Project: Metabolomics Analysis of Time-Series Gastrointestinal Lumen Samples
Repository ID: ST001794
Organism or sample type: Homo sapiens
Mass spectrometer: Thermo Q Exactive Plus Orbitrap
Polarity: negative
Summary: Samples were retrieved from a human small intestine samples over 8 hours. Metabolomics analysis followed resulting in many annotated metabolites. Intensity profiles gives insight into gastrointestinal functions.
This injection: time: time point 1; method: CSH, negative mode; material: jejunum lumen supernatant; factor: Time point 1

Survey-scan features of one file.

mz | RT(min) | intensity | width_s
508.3475 | 6.05 | 6.9e4 | 9
269.0875 | 6.05 | 5.9e4 | 5
211.2252 | 6.05 | 3.8e5 | 2
212.9265 | 6.05 | 3.6e5 | 3
344.9781 | 6.05 | 1.5e5 | 3
394.2617 | 6.05 | 1.5e5 | 2
286.1104 | 6.05 | 7.0e4 | 6
414.8858 | 6.06 | 1.1e5 | 4
396.9292 | 6.07 | 1.4e5 | 3
299.0050 | 6.07 | 1.1e5 | 5
116.9709 | 6.08 | 1.8e5 | 13
276.9907 | 6.08 | 1.5e5 | 4
215.0807 | 6.09 | 8.7e4 | 10
292.9449 | 6.09 | 6.1e4 | 11
501.4297 | 6.11 | 2.1e5 | 3
213.0195 | 6.11 | 1.7e5 | 12
121.0279 | 6.11 | 1.3e5 | 2
387.0250 | 6.11 | 1.0e5 | 6
373.0091 | 6.12 | 2.2e5 | 12
213.0889 | 6.12 | 1.8e5 | 4
404.8955 | 6.13 | 1.3e5 | 2
370.8672 | 6.13 | 9.8e4 | 12
336.9630 | 6.13 | 6.6e4 | 17
227.2007 | 6.13 | 6.5e4 | 9
212.0993 | 6.14 | 2.2e5 | 8
358.9448 | 6.14 | 1.0e5 | 5
400.8700 | 6.14 | 5.9e4 | 4
310.9011 | 6.15 | 1.8e5 | 8
215.0669 | 6.15 | 7.0e4 | 6
156.9418 | 6.15 | 1.9e5 | 14
577.4121 | 6.15 | 6.2e4 | 7
344.9779 | 6.16 | 5.9e4 | 4
142.0395 | 6.17 | 5.5e4 | 5
305.0221 | 6.19 | 1.9e5 | 10
233.9229 | 6.19 | 1.5e5 | 9
146.9643 | 6.19 | 1.0e5 | 5
236.9704 | 6.20 | 7.2e4 | 21
426.9320 | 6.21 | 1.3e5 | 11
254.9600 | 6.22 | 1.9e5 | 12
501.4300 | 6.22 | 1.1e5 | 4
118.9680 | 6.22 | 1.1e5 | 3
387.0248 | 6.22 | 6.2e4 | 6
284.9893 | 6.22 | 6.0e4 | 6
138.0181 | 6.23 | 6.6e4 | 34
418.9116 | 6.24 | 6.4e4 | 6
140.9845 | 6.24 | 5.5e4 | 14
316.9830 | 6.25 | 1.0e5 | 18
300.9112 | 6.25 | 6.3e4 | 3
211.2263 | 6.26 | 2.5e5 | 4
240.9445 | 6.26 | 1.2e5 | 6
486.8989 | 6.26 | 1.1e5 | 4
233.1535 | 6.26 | 6.0e4 | 3
234.9197 | 6.27 | 2.5e5 | 29
137.0260 | 6.27 | 1.2e5 | 2
211.0660 | 6.27 | 1.1e5 | 4
214.0119 | 6.27 | 6.5e4 | 10
173.9560 | 6.28 | 2.1e5 | 9
394.2617 | 6.28 | 1.6e5 | 5
256.2352 | 6.28 | 1.5e5 | 7
212.1065 | 6.28 | 1.3e5 | 9
297.9965 | 6.29 | 1.8e5 | 2
155.9454 | 6.29 | 1.4e5 | 4
176.9479 | 6.30 | 3.0e5 | 37
220.0190 | 6.30 | 1.7e5 | 4
116.9269 | 6.30 | 1.6e5 | 5
215.0805 | 6.30 | 9.9e4 | 3
163.1113 | 6.30 | 2.8e5 | 16
469.2641 | 6.30 | 2.6e5 | 6
334.1056 | 6.30 | 1.2e5 | 6
776.4960 | 6.30 | 6.3e4 | 4
210.9304 | 6.31 | 4.2e5 | 25
331.2660 | 6.31 | 3.2e5 | 5
445.2199 | 6.31 | 3.0e5 | 12
464.3289 | 6.31 | 2.8e5 | 6
449.3109 | 6.31 | 2.8e5 | 7
419.3184 | 6.31 | 2.6e5 | 3
786.5253 | 6.31 | 2.4e5 | 4
439.2820 | 6.31 | 2.3e5 | 6
212.0994 | 6.31 | 2.2e5 | 5
393.2833 | 6.31 | 1.9e5 | 7
311.1676 | 6.31 | 1.9e5 | 8
447.2166 | 6.31 | 1.6e5 | 4
344.1342 | 6.31 | 1.5e5 | 2
868.5280 | 6.31 | 1.2e5 | 3
577.4127 | 6.31 | 1.2e5 | 7
434.3372 | 6.31 | 1.2e5 | 5
179.6347 | 6.31 | 6.4e4 | 2
159.9774 | 6.31 | 6.1e4 | 12
206.1616 | 6.31 | 5.9e4 | 5
292.9449 | 6.31 | 5.8e4 | 9
218.9625 | 6.31 | 5.6e4 | 6
286.9109 | 6.31 | 3.9e5 | 45
882.5432 | 6.31 | 1.5e5 | 3
268.9003 | 6.31 | 1.1e5 | 6
175.9517 | 6.31 | 6.4e4 | 7
135.0342 | 6.32 | 2.9e5 | 24
288.9077 | 6.32 | 2.4e5 | 23
262.0201 | 6.32 | 2.1e5 | 8
256.0818 | 6.32 | 5.6e4 | 7
299.9931 | 6.32 | 5.6e4 | 5
171.1376 | 6.32 | 1.7e5 | 6
269.2478 | 6.32 | 1.2e5 | 1
156.9958 | 6.32 | 6.0e4 | 3
212.0515 | 6.33 | 3.2e5 | 12
118.0282 | 6.33 | 1.6e5 | 12
242.9843 | 6.33 | 9.7e4 | 10
325.1830 | 6.34 | 2.3e5 | 7
508.3477 | 6.34 | 1.6e5 | 4
507.3724 | 6.34 | 1.4e5 | 4
227.2006 | 6.34 | 1.2e5 | 5
366.9923 | 6.34 | 6.5e4 | 3
409.2434 | 6.34 | 5.8e4 | 6
284.2667 | 6.34 | 1.5e5 | 2
232.9780 | 6.35 | 1.7e5 | 2
254.9600 | 6.35 | 1.6e5 | 4
196.0237 | 6.35 | 1.1e5 | 8
215.0809 | 6.37 | 7.8e4 | 3
545.5375 | 6.38 | 2.3e5 | 5
628.5467 | 6.38 | 1.7e5 | 2
642.5313 | 6.38 | 1.6e5 | 3
440.9962 | 6.38 | 1.5e5 | 1
115.9191 | 6.38 | 1.5e5 | 7
300.9112 | 6.38 | 6.1e4 | 22
291.0428 | 6.38 | 6.1e4 | 4
139.0055 | 6.38 | 4.0e5 | 7
393.2942 | 6.38 | 1.4e5 | 2
213.0189 | 6.39 | 1.6e5 | 3
215.0813 | 6.39 | 1.2e5 | 2
194.9873 | 6.39 | 5.8e4 | 3
142.0395 | 6.39 | 5.6e4 | 4
118.9679 | 6.39 | 6.3e4 | 5
212.9266 | 6.40 | 3.9e5 | 5
226.0536 | 6.40 | 6.1e4 | 4
129.0905 | 6.41 | 6.0e4 | 23
269.2478 | 6.41 | 1.0e5 | 2
212.0959 | 6.42 | 2.8e5 | 11
215.0669 | 6.42 | 7.1e4 | 4
418.9118 | 6.42 | 6.3e4 | 3
146.9643 | 6.42 | 6.1e4 | 11
276.9907 | 6.43 | 1.7e5 | 12
119.9454 | 6.43 | 1.1e5 | 3
211.2255 | 6.45 | 3.7e5 | 1
334.1056 | 6.45 | 6.5e4 | 5
396.9294 | 6.46 | 1.6e5 | 2
212.0925 | 6.46 | 4.7e5 | 44
374.8933 | 6.46 | 9.3e4 | 12
619.4597 | 6.47 | 6.5e4 | 2
418.9115 | 6.47 | 1.1e5 | 3
508.3470 | 6.47 | 6.1e4 | 4
213.0151 | 6.48 | 6.1e4 | 12
284.9895 | 6.48 | 6.0e4 | 13
393.2829 | 6.49 | 1.9e5 | 4
440.9966 | 6.49 | 1.2e5 | 3
116.0238 | 6.49 | 1.1e5 | 2
292.8904 | 6.49 | 1.9e5 | 20
215.0809 | 6.49 | 9.0e4 | 5
212.0549 | 6.50 | 4.7e5 | 5
344.9293 | 6.50 | 1.2e5 | 2
140.9847 | 6.50 | 7.5e4 | 20
426.9808 | 6.51 | 6.0e4 | 3
268.9002 | 6.51 | 5.6e4 | 8
119.0235 | 6.52 | 5.5e4 | 4
142.0187 | 6.53 | 4.6e5 | 57
269.2478 | 6.53 | 6.2e4 | 2
322.9475 | 6.53 | 1.1e5 | 2
213.0884 | 6.54 | 1.7e5 | 5
316.9832 | 6.54 | 1.1e5 | 2
366.9924 | 6.54 | 9.6e4 | 12
135.0342 | 6.54 | 2.6e5 | 3
577.4128 | 6.55 | 5.8e4 | 6
156.9794 | 6.56 | 1.2e5 | 1
215.0814 | 6.56 | 9.8e4 | 3
440.9475 | 6.56 | 5.5e4 | 6
213.0888 | 6.58 | 1.7e5 | 4
236.9703 | 6.59 | 9.5e4 | 9
292.9450 | 6.59 | 6.0e4 | 9
118.0282 | 6.59 | 1.9e5 | 4
334.1057 | 6.59 | 1.2e5 | 2
601.5255 | 6.59 | 1.0e5 | 3
276.9420 | 6.59 | 8.6e4 | 4
227.2006 | 6.59 | 6.4e4 | 8
599.5270 | 6.60 | 3.9e5 | 4
623.5717 | 6.60 | 1.8e5 | 4
492.3609 | 6.60 | 1.3e5 | 2
146.9644 | 6.60 | 9.8e4 | 2
135.0342 | 6.61 | 2.3e5 | 6
171.1376 | 6.61 | 1.5e5 | 17
626.5457 | 6.61 | 1.3e5 | 2
157.0855 | 6.61 | 1.0e5 | 3
400.8701 | 6.61 | 6.3e4 | 6
600.5308 | 6.62 | 1.7e5 | 3
624.5749 | 6.62 | 5.9e4 | 3
336.9630 | 6.62 | 6.3e4 | 15
565.4380 | 6.62 | 5.8e4 | 3
213.1355 | 6.65 | 1.6e5 | 5
325.1832 | 6.65 | 1.2e5 | 3
370.2429 | 6.65 | 1.1e5 | 3
418.9116 | 6.66 | 1.0e5 | 14
455.0130 | 6.66 | 7.3e4 | 6
577.4127 | 6.66 | 6.6e4 | 5
366.9924 | 6.66 | 5.6e4 | 5
212.0993 | 6.66 | 2.0e5 | 9
404.8957 | 6.66 | 1.2e5 | 4
138.0181 | 6.66 | 1.2e5 | 3
215.0808 | 6.66 | 6.1e4 | 4
114.9347 | 6.66 | 5.7e4 | 7
213.0203 | 6.67 | 1.7e5 | 25
412.9163 | 6.68 | 1.1e5 | 3
284.9894 | 6.68 | 6.4e4 | 7
201.0242 | 6.68 | 6.3e4 | 4
256.0817 | 6.68 | 5.7e4 | 2
146.9644 | 6.68 | 1.3e5 | 3
336.9086 | 6.68 | 1.1e5 | 9
507.3721 | 6.69 | 1.2e5 | 2
276.9419 | 6.69 | 9.9e4 | 6
374.8932 | 6.69 | 6.0e4 | 4
135.0341 | 6.69 | 2.3e5 | 2
213.0887 | 6.69 | 1.8e5 | 5
141.0459 | 6.69 | 5.6e4 | 15
381.0080 | 6.70 | 9.0e4 | 6
211.2261 | 6.72 | 2.7e5 | 3
236.9703 | 6.72 | 1.1e5 | 9
141.0456 | 6.72 | 5.9e4 | 10
215.0807 | 6.73 | 5.6e4 | 3
135.0342 | 6.74 | 2.9e5 | 9
334.1056 | 6.74 | 6.1e4 | 5
141.0517 | 6.75 | 6.1e4 | 3
254.9600 | 6.75 | 2.3e5 | 9
358.9448 | 6.76 | 8.8e4 | 10
215.0807 | 6.76 | 5.7e4 | 2
214.0119 | 6.76 | 5.7e4 | 5
129.0541 | 6.76 | 5.7e4 | 3
387.0246 | 6.77 | 1.3e5 | 2
269.0876 | 6.77 | 6.5e4 | 15
212.0516 | 6.77 | 2.3e5 | 13
414.8858 | 6.79 | 1.0e5 | 4
213.0151 | 6.80 | 5.7e4 | 8
393.2940 | 6.80 | 1.7e5 | 7
447.2164 | 6.80 | 1.2e5 | 2
139.0054 | 6.81 | 3.6e5 | 8
215.0803 | 6.81 | 6.0e4 | 4
310.9011 | 6.82 | 1.8e5 | 9
370.2426 | 6.82 | 1.3e5 | 2
450.3136 | 6.82 | 1.2e5 | 6
194.9873 | 6.82 | 6.1e4 | 3
212.0959 | 6.82 | 2.6e5 | 27
316.1030 | 6.82 | 1.3e5 | 2
344.9780 | 6.82 | 1.3e5 | 2
284.9895 | 6.82 | 1.2e5 | 3
391.2726 | 6.82 | 7.9e4 | 4
482.3316 | 6.83 | 1.6e5 | 3
374.8932 | 6.83 | 1.1e5 | 4
568.4379 | 6.83 | 2.6e5 | 5
507.3722 | 6.83 | 1.5e5 | 2
196.0237 | 6.83 | 1.1e5 | 7
129.0905 | 6.83 | 5.9e4 | 5
132.3682 | 6.84 | 1.9e5 | 5
483.3261 | 6.84 | 1.6e5 | 5
211.2247 | 6.85 | 2.6e5 | 2
212.1002 | 6.85 | 2.0e5 | 3
344.1344 | 6.85 | 1.9e5 | 4
298.1290 | 6.85 | 1.8e5 | 4
230.0480 | 6.85 | 1.7e5 | 5
529.2327 | 6.85 | 1.5e5 | 3
143.0196 | 6.85 | 1.4e5 | 3
529.6804 | 6.85 | 1.3e5 | 2
215.0669 | 6.85 | 7.9e4 | 4
393.2832 | 6.85 | 2.4e5 | 8
359.1525 | 6.85 | 1.3e5 | 2
370.8670 | 6.85 | 1.1e5 | 7
287.9933 | 6.85 | 7.0e4 | 3
300.9112 | 6.85 | 6.0e4 | 3
481.3290 | 6.86 | 3.8e5 | 7
577.4127 | 6.86 | 2.0e5 | 3
116.9269 | 6.86 | 1.7e5 | 5
140.9847 | 6.86 | 1.1e5 | 3
132.6188 | 6.86 | 7.2e4 | 4
132.3650 | 6.86 | 3.9e5 | 4
464.3286 | 6.86 | 2.8e5 | 6
419.3186 | 6.86 | 2.2e5 | 10
325.1833 | 6.86 | 1.7e5 | 2
132.6160 | 6.86 | 1.6e5 | 4
156.9796 | 6.86 | 1.6e5 | 1
619.4601 | 6.86 | 1.3e5 | 4
358.9450 | 6.86 | 7.8e4 | 8
449.3110 | 6.87 | 3.2e5 | 7
439.2821 | 6.87 | 2.1e5 | 6
311.1674 | 6.87 | 1.6e5 | 2
137.0260 | 6.88 | 1.5e5 | 2
455.0122 | 6.88 | 5.9e4 | 6
281.2477 | 6.88 | 1.8e5 | 13
269.2478 | 6.88 | 6.0e4 | 6
212.0381 | 6.89 | 7.9e4 | 5
114.9347 | 6.89 | 7.0e4 | 7
139.0055 | 6.90 | 4.1e5 | 6
213.1357 | 6.90 | 1.6e5 | 2
115.9191 | 6.90 | 1.2e5 | 9
135.0342 | 6.90 | 2.6e5 | 3
157.0854 | 6.91 | 1.1e5 | 1
119.0235 | 6.92 | 1.0e5 | 5
215.0811 | 6.93 | 8.5e4 | 9
426.9806 | 6.93 | 6.5e4 | 9
246.9800 | 6.93 | 5.5e4 | 3
212.1026 | 6.94 | 1.4e5 | 3
129.0541 | 6.94 | 5.8e4 | 5
276.9419 | 6.96 | 1.1e5 | 4
211.2264 | 6.97 | 2.3e5 | 4
322.9474 | 6.97 | 1.1e5 | 4
334.1055 | 6.97 | 9.9e4 | 21
233.1539 | 6.97 | 5.9e4 | 4
121.0279 | 6.99 | 1.3e5 | 3
412.9166 | 6.99 | 1.0e5 | 4
211.0661 | 6.99 | 9.2e4 | 6
507.5127 | 7.00 | 1.6e5 | 3
146.9643 | 7.00 | 1.1e5 | 10
409.2436 | 7.00 | 1.0e5 | 31
135.0343 | 7.01 | 2.6e5 | 7
396.9295 | 7.01 | 1.3e5 | 3
527.4458 | 7.01 | 1.2e5 | 2
486.8991 | 7.01 | 1.1e5 | 6
336.9631 | 7.01 | 1.1e5 | 4
215.0803 | 7.01 | 7.7e4 | 9
118.0283 | 7.01 | 2.0e5 | 3
116.0238 | 7.01 | 1.2e5 | 3
118.9680 | 7.01 | 1.1e5 | 3
482.3313 | 7.01 | 6.1e4 | 4
227.2006 | 7.03 | 1.1e5 | 7
230.0479 | 7.03 | 2.0e5 | 4
242.9845 | 7.03 | 9.6e4 | 19
434.3373 | 7.03 | 5.5e4 | 7
262.0201 | 7.04 | 1.8e5 | 8
214.0118 | 7.04 | 6.2e4 | 15
128.0030 | 7.05 | 9.8e4 | 3
414.8858 | 7.06 | 1.3e5 | 3
142.0395 | 7.06 | 6.4e4 | 22
382.9139 | 7.07 | 1.3e5 | 2
418.9118 | 7.07 | 1.1e5 | 2
215.0806 | 7.07 | 7.1e4 | 10
135.0342 | 7.08 | 2.5e5 | 4
300.9110 | 7.08 | 6.1e4 | 7
226.0534 | 7.10 | 6.1e4 | 6
213.0887 | 7.10 | 1.9e5 | 4
447.2165 | 7.10 | 1.1e5 | 3
336.9631 | 7.10 | 6.3e4 | 7
383.1733 | 7.10 | 6.0e4 | 10
211.0660 | 7.10 | 5.9e4 | 4
322.8931 | 7.11 | 6.2e4 | 12
705.5517 | 7.12 | 5.8e4 | 11
482.3317 | 7.12 | 1.1e5 | 5
114.9347 | 7.12 | 1.0e5 | 1
344.9293 | 7.13 | 1.5e5 | 3
146.0232 | 7.13 | 1.1e5 | 4
213.0227 | 7.14 | 1.3e5 | 2
212.1035 | 7.14 | 1.1e5 | 8
297.9966 | 7.14 | 1.2e5 | 7
486.8990 | 7.14 | 1.1e5 | 2
212.0415 | 7.14 | 8.9e4 | 2
135.0342 | 7.16 | 2.5e5 | 4
455.0124 | 7.16 | 6.3e4 | 14
393.2833 | 7.16 | 2.3e5 | 7
148.1116 | 7.16 | 1.7e5 | 11
212.0447 | 7.17 | 1.3e5 | 3
212.1059 | 7.17 | 1.1e5 | 3
288.9077 | 7.17 | 1.8e5 | 14
214.1268 | 7.17 | 6.3e4 | 20
211.2226 | 7.18 | 8.3e4 | 3
158.9776 | 7.18 | 5.9e4 | 3
194.9874 | 7.19 | 1.0e5 | 11
129.0905 | 7.19 | 9.1e4 | 3
135.0342 | 7.19 | 2.1e5 | 4
276.9419 | 7.19 | 9.7e4 | 3
336.9089 | 7.20 | 1.1e5 | 6
226.0897 | 7.21 | 1.4e5 | 3
141.0461 | 7.21 | 9.1e4 | 4
211.0660 | 7.21 | 6.1e4 | 4
330.9987 | 7.22 | 1.5e5 | 8
137.0260 | 7.22 | 1.3e5 | 2
119.9454 | 7.22 | 5.6e4 | 13
445.2201 | 7.22 | 2.3e5 | 21
269.0876 | 7.22 | 6.1e4 | 14
494.9194 | 7.23 | 5.8e4 | 4
196.0237 | 7.24 | 1.0e5 | 12
398.9860 | 7.24 | 9.9e4 | 7
212.0514 | 7.24 | 2.5e5 | 8
232.9782 | 7.24 | 1.3e5 | 3
440.9476 | 7.24 | 5.5e4 | 4
330.9138 | 7.24 | 5.5e4 | 7
135.0343 | 7.25 | 2.5e5 | 5
215.0810 | 7.25 | 1.1e5 | 10
218.9625 | 7.25 | 6.6e4 | 6
212.0960 | 7.25 | 3.0e5 | 4
211.2261 | 7.26 | 2.3e5 | 3
213.0884 | 7.26 | 1.6e5 | 5
212.9266 | 7.27 | 2.8e5 | 4
394.2612 | 7.27 | 1.1e5 | 3
305.0583 | 7.27 | 5.7e4 | 5
447.2167 | 7.27 | 1.2e5 | 5
118.9679 | 7.27 | 5.5e4 | 5
118.0282 | 7.28 | 1.9e5 | 2
213.0153 | 7.28 | 9.2e4 | 18
